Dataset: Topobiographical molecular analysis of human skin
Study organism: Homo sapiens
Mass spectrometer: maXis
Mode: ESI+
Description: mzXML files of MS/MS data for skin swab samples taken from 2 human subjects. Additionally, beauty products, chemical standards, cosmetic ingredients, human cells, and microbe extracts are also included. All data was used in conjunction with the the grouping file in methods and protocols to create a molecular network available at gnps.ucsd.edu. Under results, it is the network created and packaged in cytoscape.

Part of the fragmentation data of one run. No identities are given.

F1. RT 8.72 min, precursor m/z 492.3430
135.1239  44
183.1256  56
239.1467  52
252.7421  46
306.2038  48
325.2431  51
333.2167  48
355.2843  50
364.1946  50
367.8132  58
393.1911  45
419.3178  52
425.3016  54
449.4122  60
451.3665  47
457.3613  48
471.3288  46
473.2653  50
489.4367  44
489.7888  56
490.4172  72
492.3448  100

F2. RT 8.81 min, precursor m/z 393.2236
109.1089  5
127.0790  8
149.0280  19
169.1228  7
199.1675  5
243.0596  8
246.8418  6
260.0959  7
261.0013  5
268.9625  5
293.2164  7
304.2440  6
318.9218  6
332.2829  8
336.3195  8
351.2767  7
353.6927  9
355.2993  8
390.3016  7
390.3370  7
391.1587  6
393.2188  100

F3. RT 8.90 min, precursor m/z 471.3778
111.1209  4
116.0563  4
127.1156  8
137.0171  4
174.1176  5
205.1313  4
236.1114  4
239.1160  4
268.0304  4
285.2774  4
297.2798  3
298.8835  3
327.2599  100
328.2633  31
334.3236  5
355.2918  4
362.2197  5
405.0839  4
409.3826  3
425.8720  4
469.2304  4
469.3989  7

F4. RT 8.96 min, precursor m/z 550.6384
259.2530  7
263.1295  7
314.2082  7
328.2779  9
331.1816  6
348.1969  6
410.9173  6
411.2036  7
429.3268  7
431.1420  7
452.0894  6
454.6812  8
465.2086  8
493.3598  19
505.3342  6
522.1763  6
530.3894  7
535.4716  6
539.4978  6
540.9077  9
548.5347  6
550.6392  100

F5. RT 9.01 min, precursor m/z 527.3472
123.0509  4
128.1237  5
149.1334  3
219.1800  4
239.1806  3
252.7231  4
287.2022  3
315.8568  3
317.2475  3
327.1941  4
327.2602  100
327.8780  4
328.2597  7
355.1943  4
356.2935  3
377.3341  4
383.3225  4
392.6628  4
505.1419  3
524.8795  3
525.2965  12
527.3431  16

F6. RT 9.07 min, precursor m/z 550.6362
133.0855  5
141.1311  5
169.0891  5
169.2055  6
173.0798  5
241.2274  6
298.3516  5
303.1556  6
311.1133  6
327.2581  10
328.2710  6
359.3070  6
479.0463  6
493.3584  9
507.3742  6
508.0832  6
509.3816  6
513.0132  5
515.3856  5
548.6464  6
548.8608  5
550.6392  100

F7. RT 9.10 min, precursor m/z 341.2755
111.0853  13
115.0976  19
127.1184  16
133.0924  16
135.1193  17
141.1311  20
142.1348  15
177.1197  15
195.0988  21
219.2124  18
240.2327  17
247.1731  13
283.1783  14
301.1814  14
312.1842  19
320.3691  16
321.3311  15
322.3185  16
324.3293  16
327.2066  15
339.3488  14
341.2763  100

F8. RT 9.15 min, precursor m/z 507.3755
97.9106  2
158.9246  2
163.2005  2
232.0308  2
252.1353  2
256.1399  2
297.0707  3
327.2575  4
328.2130  2
335.2290  2
349.2355  5
363.2562  7
363.2841  2
364.2599  2
375.0272  2
384.9759  2
392.3712  2
412.4912  2
496.6752  2
505.3232  2
505.4413  2
507.3766  100

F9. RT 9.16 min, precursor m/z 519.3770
125.1380  9
141.0933  12
185.0146  11
219.0328  10
228.2110  11
266.2944  10
277.1096  10
281.0536  10
283.2686  18
284.1732  12
307.2000  10
307.6987  9
326.2413  10
327.2598  17
328.2675  17
433.2798  10
476.5117  10
515.4036  10
516.3606  10
516.4562  16
517.3057  10
519.3761  100

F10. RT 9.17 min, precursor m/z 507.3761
192.9516  3
217.8129  3
227.1336  4
227.8656  3
269.2660  5
305.1883  3
327.2574  8
341.2812  6
361.1643  3
363.2571  9
369.4553  3
377.2684  4
418.3490  3
424.2768  3
428.4823  3
442.2853  3
459.3627  3
466.2387  3
475.2838  3
493.3784  3
505.3470  6
507.3752  100

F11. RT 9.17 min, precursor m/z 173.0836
100.1173  8
126.9736  11
143.1229  11
155.1065  9
163.8949  10
165.9870  11
171.1021  9
173.0831  100

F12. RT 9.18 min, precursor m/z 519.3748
139.0079  9
144.9754  8
204.9633  9
240.1042  8
256.1113  8
277.1129  8
291.2070  9
312.6799  10
327.2654  25
348.2266  8
353.2785  17
359.6804  10
377.2705  8
446.2596  10
492.7513  9
505.4370  10
516.3013  8
517.2340  8
517.3371  9
517.3745  9
517.8448  9
519.3749  100

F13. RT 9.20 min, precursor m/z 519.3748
118.1259  13
131.0034  13
174.2252  11
191.9059  11
281.0569  11
283.2787  11
285.7950  13
326.7697  13
329.2732  11
333.2770  12
347.2490  14
349.2453  18
351.2096  13
353.2792  20
371.1585  12
386.6636  11
415.0360  11
516.3973  12
516.4743  12
516.7908  12
517.5054  12
519.3746  100

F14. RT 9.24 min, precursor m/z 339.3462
93.0733  42
110.1105  35
125.0980  36
155.1114  41
165.1680  36
174.0940  38
186.1688  40
208.8255  35
221.2372  49
222.2383  34
252.9160  45
278.0673  42
281.2203  45
283.1180  35
296.2964  37
303.3190  46
316.8190  38
321.3311  37
324.2971  42
337.1147  100
337.2070  34
337.3304  35

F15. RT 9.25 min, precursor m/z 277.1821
115.9205  18
123.9682  18
134.9205  13
136.0898  12
170.0837  17
179.9850  11
181.9647  11
187.7980  14
210.9953  16
219.1741  12
220.1823  18
234.1564  16
235.1710  10
238.0499  10
254.0747  14
259.1298  16
261.1491  15
264.0596  14
275.1139  27
275.1504  14
275.1859  11
277.1832  100

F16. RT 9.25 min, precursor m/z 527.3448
106.0415  15
107.9651  13
222.0664  13
234.0864  13
255.2558  14
327.2599  16
339.1669  16
357.1838  16
369.3062  13
401.2021  16
405.3161  16
406.3017  13
407.3608  13
452.4531  15
455.8653  13
487.8056  19
492.7557  19
509.4470  17
524.3966  18
525.2971  23
525.3672  15
527.3467  100

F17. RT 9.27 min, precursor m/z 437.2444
145.0328  12
149.0241  11
197.2298  11
269.7590  13
315.3021  14
318.0699  15
355.2280  10
369.0616  10
371.1738  11
393.3489  10
394.0987  16
402.3304  9
408.3932  11
411.1753  9
418.3124  11
420.3448  11
422.3780  12
434.2394  11
435.1822  10
435.2317  14
435.3771  11
437.2445  100

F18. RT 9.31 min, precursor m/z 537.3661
177.1118  8
178.0660  6
197.1293  5
197.9679  7
227.2060  6
283.1749  5
345.2563  5
454.3844  5
476.8504  6
490.3083  6
491.1984  5
497.3404  5
508.3970  5
517.4376  6
518.4696  6
519.7612  6
521.3903  6
522.6946  6
534.7407  7
535.2421  5
535.3066  6
537.3664  100

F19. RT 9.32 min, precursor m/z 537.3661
111.1188  6
133.0993  7
273.2164  4
283.2820  6
317.3963  4
328.2671  7
342.9724  7
349.3632  4
355.2899  6
373.1038  7
383.2451  4
383.3289  5
439.3954  6
464.2738  7
521.4077  6
529.3821  8
534.3564  7
534.3912  4
535.4860  4
535.5229  6
535.8543  6
537.3650  100

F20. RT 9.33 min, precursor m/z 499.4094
78.9995  6
119.0920  7
155.1461  7
199.1843  7
220.2266  6
239.1867  8
258.9008  6
298.0828  6
327.2620  66
328.2627  31
329.2739  8
338.2811  9
355.2923  100
356.2951  24
357.3036  10
396.1625  7
411.6635  7
445.4028  8
449.3067  9
497.2619  8
497.3004  6
497.4202  7

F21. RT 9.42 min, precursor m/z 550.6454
95.0854  6
127.1126  7
193.2086  5
227.1966  6
298.3542  9
327.2626  11
328.2598  5
332.8415  6
355.2844  10
356.2935  5
360.0841  5
399.3398  6
465.2514  7
477.7716  6
503.0208  6
533.3112  5
533.5087  5
539.4977  6
548.3738  6
548.4834  7
548.6176  6
550.6392  100

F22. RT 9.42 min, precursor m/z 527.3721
109.1048  18
116.0555  15
119.1224  15
180.1102  20
251.1288  15
267.1454  17
327.2625  18
329.2588  17
355.2860  17
359.3183  16
395.3316  19
426.2127  23
452.3685  19
482.3867  20
511.0869  15
512.4277  17
524.3382  17
524.4001  54
524.8112  21
525.2993  100
525.3915  28
525.4310  40

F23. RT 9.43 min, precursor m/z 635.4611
138.1053  11
229.1524  7
236.1725  7
309.1623  8
335.1460  8
355.2960  8
408.2404  7
439.4037  10
459.7933  9
466.7112  8
478.5154  7
491.3571  8
492.3098  7
547.4219  8
588.4347  8
631.4636  8
632.4584  7
633.1340  7
633.2842  8
633.4390  11
633.4838  8
635.4607  100

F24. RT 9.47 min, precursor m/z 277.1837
118.8360  9
180.8771  4
217.1295  15
254.0733  8
259.1505  16
275.1176  32
275.2321  7
275.2585  13
277.1845  100

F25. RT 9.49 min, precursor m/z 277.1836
81.9685  12
93.0368  8
96.0927  17
149.0241  15
150.9607  5
188.0788  12
203.7833  10
254.0764  13
256.0640  5
259.1441  13
261.1812  16
275.1126  11
275.1562  11
275.2255  11
277.1855  100

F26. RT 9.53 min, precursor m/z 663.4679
113.1555  18
215.0916  19
251.0551  35
256.2386  19
272.2671  20
283.2686  19
301.0364  18
307.1107  18
327.0875  18
329.1505  19
379.3458  17
383.1480  46
439.2191  21
552.3470  19
597.3458  18
607.3964  27
608.4055  41
653.9822  18
659.4053  19
660.8566  17
661.4691  27
663.4683  100

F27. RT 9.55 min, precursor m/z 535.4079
221.1426  16
256.0381  16
272.2671  18
280.2805  17
283.0410  16
327.2588  18
355.2842  17
371.2351  16
375.2853  14
403.2725  15
457.2635  18
458.1017  15
493.3651  14
494.4216  14
497.2295  16
515.0875  20
521.3994  15
532.8612  31
533.3464  17
533.4077  18
533.4685  15
535.4102  100

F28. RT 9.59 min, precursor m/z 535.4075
109.1069  6
171.1203  5
307.2035  6
324.8848  5
327.2588  6
342.2839  5
348.9061  5
350.7326  5
355.2939  5
363.2683  6
375.2121  5
389.2727  5
391.2875  6
405.1959  6
462.3643  6
519.4800  5
532.3616  6
532.4036  6
533.2718  5
533.3494  7
533.8774  6
535.4085  100

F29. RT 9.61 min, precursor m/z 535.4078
132.1624  2
242.7775  2
250.7350  2
299.3134  2
307.1930  2
338.9179  3
341.2727  2
349.2419  2
369.3042  4
372.3127  2
391.2887  3
416.8451  2
419.8392  2
425.7529  2
443.1725  2
477.3630  2
529.6704  2
532.3012  3
532.3903  2
532.4802  2
533.3787  4
535.4083  100

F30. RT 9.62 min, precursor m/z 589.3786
123.1215  10
137.1312  8
155.0099  10
201.0723  9
206.1867  10
306.1605  9
390.8873  9
399.2127  9
415.3196  10
435.2402  10
454.4352  11
455.3515  11
488.9968  12
521.3918  100
522.3949  27
523.4012  8
527.5770  9
535.3828  9
547.3939  9
586.3522  9
586.4149  8
587.4254  15

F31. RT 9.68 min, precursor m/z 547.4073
216.8395  9
241.1872  9
298.3569  13
328.2706  11
345.1454  9
360.8317  9
370.7869  11
376.2839  12
376.8628  10
397.0181  11
397.1568  10
461.2659  10
473.4816  13
503.3063  9
528.5129  10
531.4667  9
534.6763  9
543.7841  11
544.5311  10
545.3640  15
545.4720  9
547.4059  100

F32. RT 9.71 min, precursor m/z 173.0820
100.1133  20
106.0681  10
123.0156  5
138.9821  9
140.9823  10
152.1826  10
160.0826  6
173.0837  100

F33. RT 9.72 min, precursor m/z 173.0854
125.0557  8
125.1358  6
148.9804  7
151.9471  9
168.8978  10
171.1514  8
173.0832  100

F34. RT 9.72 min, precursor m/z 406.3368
151.9716  7
161.1387  8
163.1522  8
172.1100  8
178.1217  7
197.9819  7
221.1875  11
222.1908  7
235.1374  6
248.1685  8
258.8432  7
300.1916  6
305.2509  8
307.1198  7
316.0618  9
360.3242  27
363.0302  8
387.1448  6
391.3475  7
404.2196  9
404.7477  8
406.3374  100

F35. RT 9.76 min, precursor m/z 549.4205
129.9878  6
180.0941  6
188.1061  6
264.1727  6
296.3394  5
298.3541  17
304.6847  6
321.2134  5
326.1695  8
357.2890  6
377.1949  6
381.1687  6
493.8335  5
525.4948  5
540.5007  7
544.2527  9
546.7426  7
547.3596  10
547.4073  13
547.4752  5
547.8180  6
549.4224  100

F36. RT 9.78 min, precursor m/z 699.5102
109.1048  6
173.0835  100
174.0861  6
175.9622  6
222.1434  7
227.2056  7
228.1299  6
323.9999  6
334.0654  7
344.1004  6
381.3085  7
383.3230  7
405.2239  7
503.2483  6
506.2645  6
537.4116  7
549.4244  8
683.3011  6
688.9590  6
696.6642  6
697.3796  24
697.5373  6

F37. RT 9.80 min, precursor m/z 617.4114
261.1330  5
261.1587  7
292.1785  5
298.7528  6
332.9793  6
355.2992  6
367.0316  6
431.6625  7
438.0664  6
476.8243  5
486.5675  6
519.0992  6
529.3455  5
549.4226  100
550.4276  42
551.4287  7
585.3990  7
597.3943  6
614.3492  9
614.4137  8
615.3609  12
615.4293  5

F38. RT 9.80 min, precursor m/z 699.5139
81.9271  5
83.9941  6
118.9857  6
136.0410  5
171.0651  6
171.1060  6
173.0837  100
174.0877  14
230.0898  5
311.3027  6
330.2448  5
441.3279  5
549.4235  9
566.4074  5
575.8235  6
645.6873  7
683.9355  5
692.4352  5
696.4081  5
696.9383  6
697.3691  22
697.8365  5

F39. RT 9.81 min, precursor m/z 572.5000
171.0838  16
183.1256  17
217.1119  20
301.0330  18
309.2147  20
353.2552  17
355.2987  31
356.1470  16
356.3084  20
357.2965  16
383.3203  27
384.3227  24
445.3020  22
519.3350  15
551.4406  16
554.4291  15
569.3198  25
570.3179  34
570.4218  16
570.5219  19
570.8848  33
572.5013  100

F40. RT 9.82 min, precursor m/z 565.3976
104.0782  3
153.1730  3
155.1486  4
261.1362  3
277.1426  3
313.2464  3
355.2728  3
383.3385  4
384.3322  3
391.4222  3
393.2542  3
394.2527  4
424.6701  3
520.2600  4
532.4113  3
547.3448  3
562.3321  4
562.3815  4
563.2828  3
563.3616  3
563.8872  5
565.4001  100

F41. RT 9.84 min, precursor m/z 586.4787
95.0873  3
125.1380  4
195.8356  4
269.8831  3
277.2188  4
279.1993  4
280.8269  4
338.1494  6
352.3436  4
355.2923  100
356.2953  30
356.3460  4
357.2989  6
383.2646  3
383.3234  56
384.3257  14
431.9559  3
545.4969  4
549.4237  69
550.4277  9
583.3557  4
584.3921  4

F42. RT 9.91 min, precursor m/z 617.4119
93.0944  9
94.0718  7
182.1660  5
212.0193  9
263.1682  7
355.2937  10
359.7180  9
383.3214  6
409.0405  6
438.6577  5
444.3540  7
495.6031  8
548.3856  6
549.4240  100
550.4263  59
551.4272  6
551.5760  5
571.4551  6
585.3364  9
614.4020  5
614.8902  6
615.3759  13
